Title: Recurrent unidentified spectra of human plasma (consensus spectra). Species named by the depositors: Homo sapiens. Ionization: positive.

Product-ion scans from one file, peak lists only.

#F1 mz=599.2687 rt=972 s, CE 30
#MZ,relative abundance
599.264,100.0
541.259,1.2
497.227,1.3
110.071,1.1
86.096,0.6
80.948,0.6
70.065,0.8

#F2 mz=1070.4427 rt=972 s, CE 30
#MZ,relative abundance
572.231,17.4
473.162,27.0
456.136,12.1
426.163,14.2
381.141,13.2
373.135,16.8
359.120,27.5
344.120,29.7
342.093,16.1
329.146,32.6
327.094,25.5
298.103,12.7
259.093,17.0
244.093,45.0
241.082,14.8
230.077,74.7
226.082,14.3
214.119,45.7
187.071,12.1
177.102,15.4
169.097,17.7
166.086,29.4
129.102,15.5
120.081,100.0
110.071,33.3
102.055,12.2
87.055,22.5
72.081,97.2

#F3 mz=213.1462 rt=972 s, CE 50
#MZ,relative abundance
149.985,14.8
149.940,22.9
148.943,8.7
131.974,21.9
131.930,6.9
130.933,7.9
130.065,5.4
126.924,13.9
120.981,11.6
108.958,13.4
108.913,19.4
106.963,5.1
106.065,9.1
102.970,20.9
90.947,33.6
90.903,100.0
89.906,6.5
88.968,5.5
88.952,14.5
84.959,65.6
72.937,27.7
70.957,6.8
70.065,5.8
60.957,6.9
56.964,56.9
55.934,18.3
55.054,6.7
51.939,7.9

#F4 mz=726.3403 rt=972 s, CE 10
#MZ,relative abundance
726.339,100.0

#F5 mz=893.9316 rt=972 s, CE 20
#MZ,relative abundance
893.931,15.2
809.882,6.0
809.381,18.6
808.878,23.0
762.866,4.1
731.841,6.8
464.214,11.0
446.203,3.9
422.240,6.7
418.209,3.4
400.198,15.1
394.244,4.8
382.187,4.9
325.187,8.9
297.192,3.5
268.165,6.4
264.143,11.8
263.139,100.0
171.112,3.8
155.081,14.3
143.117,7.8
110.071,6.1
70.065,27.8

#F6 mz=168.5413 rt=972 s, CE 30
#MZ,relative abundance
146.030,4.6
145.065,3.1
144.982,4.5
143.018,4.0
140.082,4.6
136.045,3.4
129.020,3.0
126.972,15.5
120.981,11.0
118.035,5.9
116.966,3.7
114.066,10.0
111.044,3.3
103.974,6.3
103.956,4.7
102.970,24.8
86.956,6.1
85.963,20.8
85.945,3.9
84.960,100.0
70.065,5.6
67.935,3.8
56.965,13.7

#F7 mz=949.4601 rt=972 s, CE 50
#MZ,relative abundance
285.167,6.1
268.141,10.5
267.109,6.5
241.082,10.1
240.134,7.2
225.124,9.6
215.139,51.9
213.087,10.3
207.150,7.3
197.129,29.8
195.077,6.3
183.150,6.6
170.118,9.9
141.066,9.6
131.118,7.0
129.103,18.4
129.066,20.8
115.087,9.8
112.087,8.9
110.072,80.4
102.055,35.4
101.071,58.7
86.097,96.8
84.081,30.0
84.045,100.0
83.061,9.2
70.065,40.4
56.050,11.7

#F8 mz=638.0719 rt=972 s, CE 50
#MZ,relative abundance
277.086,6.7
268.141,6.8
267.109,10.6
241.082,11.0
240.134,9.5
213.087,52.0
195.077,11.3
183.150,22.0
167.082,9.2
166.054,33.5
157.098,6.1
152.143,6.6
149.027,9.4
130.050,7.5
129.103,40.5
129.066,7.6
120.081,6.1
115.087,7.0
110.072,100.0
102.055,35.8
101.071,13.6
86.097,62.9
84.081,74.1
84.045,57.2
75.027,13.9
74.024,32.3
70.066,91.9
56.050,23.6

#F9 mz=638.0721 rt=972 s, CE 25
#MZ,relative abundance
481.160,4.4
463.149,3.4
445.139,8.9
427.128,4.1
406.128,3.3
388.117,4.4
295.096,15.2
278.088,4.0
277.085,37.8
259.075,7.7
213.087,11.4
211.145,5.2
187.072,3.4
183.149,6.9
178.231,3.6
168.049,4.0
167.057,5.6
166.053,100.0
149.027,5.7
129.102,5.1
110.072,6.3
102.055,16.0
86.097,9.9
84.045,4.4
75.027,9.6
74.024,11.5
70.065,9.6
56.050,8.3

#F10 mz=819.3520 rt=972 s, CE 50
#MZ,relative abundance
261.123,3.9
235.108,5.5
233.165,4.6
227.139,5.3
217.097,3.4
201.088,3.7
187.072,12.5
185.093,3.5
173.092,5.7
169.061,13.6
159.077,9.8
146.097,5.4
141.066,16.9
132.081,3.9
130.050,5.1
127.051,6.6
124.040,4.9
121.085,4.0
120.081,100.0
112.113,3.0
103.055,4.4
102.055,24.2
96.045,4.0
88.040,11.4
86.097,26.6
84.045,29.2
70.029,5.8

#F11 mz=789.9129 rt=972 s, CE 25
#MZ,relative abundance
789.911,15.2
743.415,9.3
742.914,16.6
664.341,8.2
635.308,8.8
634.805,13.9
614.838,9.1
558.797,16.3
558.295,23.6
446.725,7.5
446.223,29.1
445.722,62.4
438.209,18.0
352.181,8.4
351.177,48.3
333.167,26.1
276.171,9.4
226.155,47.3
225.098,9.5
214.118,20.6
186.124,68.8
136.076,9.8
129.102,100.0
120.081,16.7
110.071,29.8
86.096,7.1
84.081,15.8
70.065,10.7

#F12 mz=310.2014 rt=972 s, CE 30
#MZ,relative abundance
310.201,8.1
287.891,6.1
286.935,4.1
286.918,14.8
269.069,3.7
263.948,4.4
263.904,3.5
251.128,13.4
219.958,11.7
218.910,3.5
206.997,8.1
202.956,7.7
201.992,6.4
201.947,28.1
184.945,4.1
183.981,25.6
167.106,4.0
165.971,12.5
149.095,15.3
138.994,5.5
121.100,8.0
111.043,4.0
93.069,4.9
85.027,100.0
84.959,6.4
81.069,3.6
80.947,4.1
60.080,5.3

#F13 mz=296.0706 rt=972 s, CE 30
#MZ,relative abundance
268.049,12.3
254.949,7.1
250.939,46.0
250.039,23.8
249.909,4.6
244.965,6.0
232.928,100.0
232.028,3.7
231.898,6.6
226.954,20.4
224.059,3.7
222.944,16.6
214.917,21.5
213.923,7.7
206.049,24.4
204.933,41.7
194.949,5.7
188.038,10.0
186.923,15.6
176.938,17.5
158.928,8.5
130.065,6.5
120.981,6.3
114.971,6.2
102.970,11.5
84.960,44.8
60.044,3.7
56.965,13.6

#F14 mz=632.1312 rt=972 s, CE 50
#MZ,relative abundance
333.166,4.0
299.138,6.1
298.139,3.8
272.171,3.6
255.144,9.7
227.102,6.9
226.154,9.8
225.097,6.0
219.123,3.9
199.107,6.5
186.123,8.0
175.118,4.7
141.101,5.7
140.081,3.6
136.075,35.8
130.104,5.7
129.101,100.0
127.085,5.6
121.083,4.2
120.080,55.8
115.085,3.4
110.070,43.2
101.070,6.0
86.095,18.0
84.080,64.2
84.043,11.9
72.080,12.3
70.064,57.3

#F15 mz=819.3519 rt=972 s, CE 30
#MZ,relative abundance
470.152,7.3
359.120,13.0
355.125,10.8
341.110,8.4
332.198,6.9
320.125,13.7
302.098,13.8
298.104,10.3
284.088,19.5
274.119,7.5
269.150,6.4
263.103,9.2
261.160,28.9
258.109,14.6
244.094,12.5
235.108,11.7
233.165,42.2
201.088,18.9
187.072,37.0
185.129,13.8
173.093,7.8
169.061,11.3
159.077,9.9
157.134,9.8
141.067,6.5
120.081,100.0
102.056,11.9
86.097,26.1

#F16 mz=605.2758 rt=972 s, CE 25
#MZ,relative abundance
605.275,100.0
586.591,0.6
282.279,0.5
264.268,2.0
236.237,0.6
178.229,0.5
177.112,0.9
133.086,1.5
110.071,1.2
103.039,2.4
89.060,1.7
86.096,0.6
80.948,0.8
70.065,1.4

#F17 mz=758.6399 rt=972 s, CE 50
#MZ,relative abundance
670.326,7.4
502.775,6.3
502.274,10.6
298.101,9.5
268.138,10.0
267.107,9.5
246.154,13.3
241.079,11.8
240.132,15.6
195.074,7.0
185.089,6.5
184.070,13.8
183.146,13.4
176.115,8.2
175.116,7.9
157.094,8.3
129.099,60.0
129.063,10.8
115.083,10.6
112.084,9.1
110.068,100.0
102.052,8.4
101.068,14.3
86.093,47.0
84.077,59.2
84.041,26.6
83.057,7.7
70.062,66.8

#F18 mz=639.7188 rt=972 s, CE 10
#MZ,relative abundance
639.720,100.0
637.121,1.5
636.922,3.3

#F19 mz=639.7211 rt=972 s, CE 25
#MZ,relative abundance
639.720,100.0
637.119,9.7
636.918,14.8
636.718,30.0
636.517,38.1
636.318,38.7
636.118,15.8
633.917,8.8
633.717,8.9
633.314,11.4
632.913,7.7
631.519,8.0
631.316,16.6
631.116,15.2
619.510,8.0
619.310,12.8
619.109,12.2
618.909,8.2
597.900,8.3
597.700,16.6
597.499,29.1
597.298,32.5
597.098,21.3
592.305,7.8
186.122,31.1
129.100,15.2
120.079,13.5
110.069,8.3

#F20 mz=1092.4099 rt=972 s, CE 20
#MZ,relative abundance
870.312,10.0
853.289,9.5
742.271,15.0
741.268,100.0
740.285,14.2
724.244,15.2
723.258,20.8
612.226,48.9
603.190,16.8
595.191,12.2
594.215,15.1
498.180,29.3
497.199,70.8
489.145,12.0
481.194,12.4
480.173,12.9
474.146,18.9
463.182,10.6
383.155,19.6
382.172,34.4
374.118,12.2
373.135,31.2
352.150,13.1
345.104,12.7
316.114,10.5
268.129,13.9
259.092,10.2
244.093,23.5

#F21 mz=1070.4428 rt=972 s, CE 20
#MZ,relative abundance
1070.440,16.5
905.363,33.0
888.337,39.6
871.309,11.8
860.344,11.7
758.294,24.3
741.269,26.8
701.273,56.4
692.252,12.2
684.248,40.3
666.237,13.5
602.205,22.6
572.231,100.0
555.205,29.4
554.221,11.8
544.236,15.3
527.210,14.3
499.219,19.0
488.163,18.4
473.163,35.2
445.170,13.5
443.188,31.3
373.135,20.6
359.119,18.0
329.145,14.7
244.093,13.9
230.077,15.2
214.118,15.7

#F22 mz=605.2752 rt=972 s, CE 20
#MZ,relative abundance
605.275,100.0
264.269,1.1
133.086,1.5
103.039,1.1
89.060,1.0
70.065,0.9

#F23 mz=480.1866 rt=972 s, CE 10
#MZ,relative abundance
480.186,100.0
457.980,3.4
379.103,4.9
304.154,8.9
203.070,2.8

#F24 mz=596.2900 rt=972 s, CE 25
#MZ,relative abundance
577.778,3.3
577.276,6.5
540.591,5.0
540.256,21.0
539.922,43.6
539.588,49.1
489.233,3.4
488.898,14.8
488.564,37.5
488.230,46.4
464.214,11.1
456.714,3.7
421.701,7.3
379.677,4.2
310.139,6.7
264.142,12.3
263.139,94.5
252.134,5.1
171.113,10.7
155.081,39.5
143.118,54.1
127.087,14.5
110.071,23.1
86.096,13.5
71.068,3.4
70.065,100.0

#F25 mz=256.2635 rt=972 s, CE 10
#MZ,relative abundance
256.263,100.0
256.118,2.3

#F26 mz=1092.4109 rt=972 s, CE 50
#MZ,relative abundance
240.134,7.7
231.061,4.6
230.077,3.5
213.050,4.4
212.066,4.6
203.066,5.0
195.040,5.0
185.055,23.5
181.060,4.2
169.061,9.0
167.045,4.0
166.086,6.4
157.060,4.3
150.018,6.4
141.066,4.9
139.050,4.0
136.039,6.1
130.050,6.1
129.102,9.6
120.081,24.4
102.055,11.5
97.039,3.7
88.039,22.1
87.055,10.1
84.044,30.1
72.081,100.0
70.029,45.4
55.054,6.3

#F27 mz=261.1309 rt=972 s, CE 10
#MZ,relative abundance
261.131,100.0
237.908,3.9
220.018,2.3
219.898,1.2

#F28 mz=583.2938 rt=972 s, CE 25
#MZ,relative abundance
583.293,100.0

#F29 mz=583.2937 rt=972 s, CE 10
#MZ,relative abundance
583.293,100.0

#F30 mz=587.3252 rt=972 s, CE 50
#MZ,relative abundance
353.182,3.3
267.109,6.4
242.150,4.2
241.082,5.5
240.134,6.9
240.098,4.0
229.155,28.1
225.124,6.2
215.139,17.7
207.149,4.3
197.128,28.1
185.092,3.5
171.113,3.3
157.097,6.5
141.066,4.9
131.118,3.6
129.102,25.6
129.066,10.7
110.071,41.7
102.055,14.3
101.071,26.1
87.100,3.7
86.097,76.0
84.081,33.9
84.045,62.4
71.069,4.1
70.065,100.0
56.050,3.5

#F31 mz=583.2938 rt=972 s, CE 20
#MZ,relative abundance
583.293,100.0

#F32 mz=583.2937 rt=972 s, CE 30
#MZ,relative abundance
583.293,100.0
525.288,2.9
86.096,0.6
70.065,0.7

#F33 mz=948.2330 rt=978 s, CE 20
#MZ,relative abundance
948.235,33.7
932.734,3.0
899.206,6.7
898.954,9.2
898.705,16.9
898.454,17.4
898.204,7.0
881.697,5.9
881.446,15.3
881.196,25.4
880.946,41.6
880.695,36.3
880.444,19.8
332.160,4.6
331.234,8.5
273.164,6.6
272.161,54.7
261.123,4.6
233.129,5.5
227.139,4.6
218.150,9.8
202.127,8.9
201.124,100.0
174.132,3.2
173.129,40.3
129.103,9.2
70.065,4.2

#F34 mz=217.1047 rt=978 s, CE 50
#MZ,relative abundance
153.956,5.9
148.977,6.6
137.987,3.6
136.953,6.6
135.945,4.8
132.982,7.6
131.974,6.2
125.961,6.3
118.942,3.8
114.971,53.2
113.964,4.5
108.958,7.9
107.950,3.7
104.987,15.6
91.054,5.3
90.948,26.2
84.960,7.0
84.081,4.0
74.931,7.1
72.937,15.3
71.929,3.0
70.065,4.4
60.044,6.3
56.965,21.6
55.934,100.0
55.054,4.1

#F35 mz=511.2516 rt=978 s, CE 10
#MZ,relative abundance
511.251,100.0

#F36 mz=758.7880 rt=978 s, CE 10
#MZ,relative abundance
758.788,100.0
719.565,3.4
719.365,2.7
719.165,7.5
718.966,8.2
718.764,4.7
705.358,4.1
705.159,6.8
704.958,9.9
704.758,9.0
704.557,5.5
273.164,4.8
272.161,36.5
202.127,3.0
201.124,33.4
173.129,16.5

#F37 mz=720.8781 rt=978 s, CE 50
#MZ,relative abundance
618.879,3.3
310.138,7.1
263.137,7.9
213.085,4.7
209.101,3.2
157.106,3.2
155.079,11.7
127.084,5.6
115.084,3.1
112.084,4.1
110.069,44.5
86.094,10.5
72.078,9.5
71.066,4.1
70.062,100.0

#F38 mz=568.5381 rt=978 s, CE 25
#MZ,relative abundance
542.304,15.8
540.257,9.3
539.922,20.3
539.588,24.2
488.899,8.3
488.564,19.7
488.230,24.3
464.214,4.8
421.701,3.2
405.235,5.4
379.677,4.0
328.198,6.3
314.702,7.9
314.200,27.2
312.155,4.4
310.140,5.6
264.142,9.5
263.139,77.4
252.134,3.7
213.087,7.0
155.081,25.2
127.086,12.2
110.071,20.1
86.096,48.4
71.068,4.3
70.065,100.0

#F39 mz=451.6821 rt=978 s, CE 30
#MZ,relative abundance
451.682,33.3
403.151,8.3
402.148,100.0
395.171,3.7
394.670,16.7
394.169,44.4
393.143,5.1
374.139,3.5
345.136,24.9
321.116,3.6
316.124,7.2
271.100,3.4
235.108,10.4
184.074,22.0
120.081,8.9
104.107,16.6
86.097,7.1
72.081,59.5

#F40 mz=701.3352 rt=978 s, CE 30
#MZ,relative abundance
441.198,7.7
372.177,4.4
358.161,6.5
354.166,5.0
340.150,3.5
312.156,20.1
294.145,39.6
284.160,10.3
266.150,19.9
261.145,3.3
259.092,36.9
243.134,36.1
241.082,25.0
231.098,6.6
229.118,39.0
213.087,6.3
201.124,4.5
197.129,9.6
195.077,4.7
132.102,29.6
102.055,31.7
86.097,12.4
84.045,7.3
72.081,100.0

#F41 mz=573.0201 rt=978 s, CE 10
#MZ,relative abundance
573.020,100.0
571.161,1.3
570.731,2.5
215.139,1.8

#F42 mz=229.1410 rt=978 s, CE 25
#MZ,relative abundance
229.141,100.0
212.128,1.3
207.025,2.1
189.007,1.6
184.133,2.6
182.154,1.3
156.138,1.9
147.117,1.2
133.975,1.6
128.071,1.2
121.973,1.3
115.964,1.6
113.107,1.4
110.060,1.3
109.101,3.2
105.070,1.2
100.076,1.3
95.086,1.5
86.096,2.5
84.960,1.7
84.081,2.1
81.070,1.7
72.081,2.4
70.065,1.7
69.070,1.8
67.054,2.5
57.070,1.9
56.965,1.8

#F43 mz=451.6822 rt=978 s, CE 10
#MZ,relative abundance
451.682,100.0

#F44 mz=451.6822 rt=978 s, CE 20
#MZ,relative abundance
451.682,100.0
443.670,0.8
443.169,1.7
442.677,0.7
403.150,1.3
402.148,16.0
395.172,0.7
394.670,3.0
394.168,8.6
184.073,1.0
104.107,1.4
72.081,2.0

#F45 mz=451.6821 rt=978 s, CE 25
#MZ,relative abundance
451.682,100.0
443.169,3.8
403.151,5.6
402.148,69.3
395.172,2.7
394.670,13.1
394.169,35.2
345.136,3.9
184.074,4.6
104.107,4.8
72.081,13.9

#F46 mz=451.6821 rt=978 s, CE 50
#MZ,relative abundance
428.109,3.5
393.072,3.2
392.124,3.9
388.154,3.6
357.072,3.5
339.061,3.3
327.098,5.9
316.124,30.7
313.082,5.5
295.072,9.3
288.115,5.1
271.100,7.5
236.099,12.0
235.108,13.1
190.087,3.2
184.073,16.0
175.087,8.0
130.065,6.9
129.102,6.5
121.084,7.0
120.081,100.0
118.086,6.7
104.107,10.7
88.039,6.7
86.096,35.1
84.044,3.3
72.081,91.6
55.054,9.0

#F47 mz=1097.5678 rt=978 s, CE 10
#MZ,relative abundance
1097.901,100.0
1097.568,55.2

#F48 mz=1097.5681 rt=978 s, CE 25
#MZ,relative abundance
1097.568,100.0
1092.562,8.4
1092.227,6.1
1091.898,11.1
931.493,3.7
931.159,3.8
751.891,5.8
751.393,7.0
648.322,4.8
630.802,3.8
587.283,3.8
361.179,7.5
247.155,4.9
246.152,69.5
175.114,3.6
80.943,7.2

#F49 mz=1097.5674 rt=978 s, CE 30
#MZ,relative abundance
1097.568,30.5
1092.561,8.9
1092.224,4.2
1091.898,4.7
751.893,9.2
751.391,11.7
687.343,4.1
648.321,6.2
631.302,5.3
630.801,7.5
587.786,7.4
587.284,9.5
389.184,6.4
371.189,5.4
361.179,13.0
353.178,6.0
258.104,4.6
247.156,9.7
246.152,100.0
225.119,4.2
215.134,10.6
175.114,13.8
129.097,4.5
110.066,4.8
101.066,11.1
84.039,4.2
80.943,5.0
70.060,5.3

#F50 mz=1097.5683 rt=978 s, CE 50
#MZ,relative abundance
268.137,10.8
267.105,17.6
258.104,11.3
251.146,11.7
246.152,14.4
242.146,10.9
241.078,12.5
240.130,17.5
240.094,9.6
239.109,11.2
225.119,16.4
215.135,48.1
212.098,12.3
197.124,25.5
187.067,12.7
183.145,16.6
129.097,52.1
129.061,18.1
115.082,20.1
112.082,17.1
110.066,100.0
102.050,23.2
101.066,61.1
86.091,72.2
84.076,61.8
84.039,71.2
83.055,9.9
70.060,81.7

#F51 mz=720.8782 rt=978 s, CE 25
#MZ,relative abundance
720.878,100.0
716.876,6.7
716.625,5.8
716.375,3.1
710.416,4.8
709.916,7.1
684.612,3.2
684.361,5.3
684.110,3.4
633.379,5.7
632.877,10.8
591.955,6.1
591.620,6.2
578.277,11.8
577.776,31.6
577.274,49.1
528.742,4.6
528.241,14.1
527.740,22.3
498.284,3.0
464.212,4.8
422.201,3.5
421.700,6.8
264.141,8.1
263.137,68.4
110.069,11.8
72.078,9.5
70.063,25.0
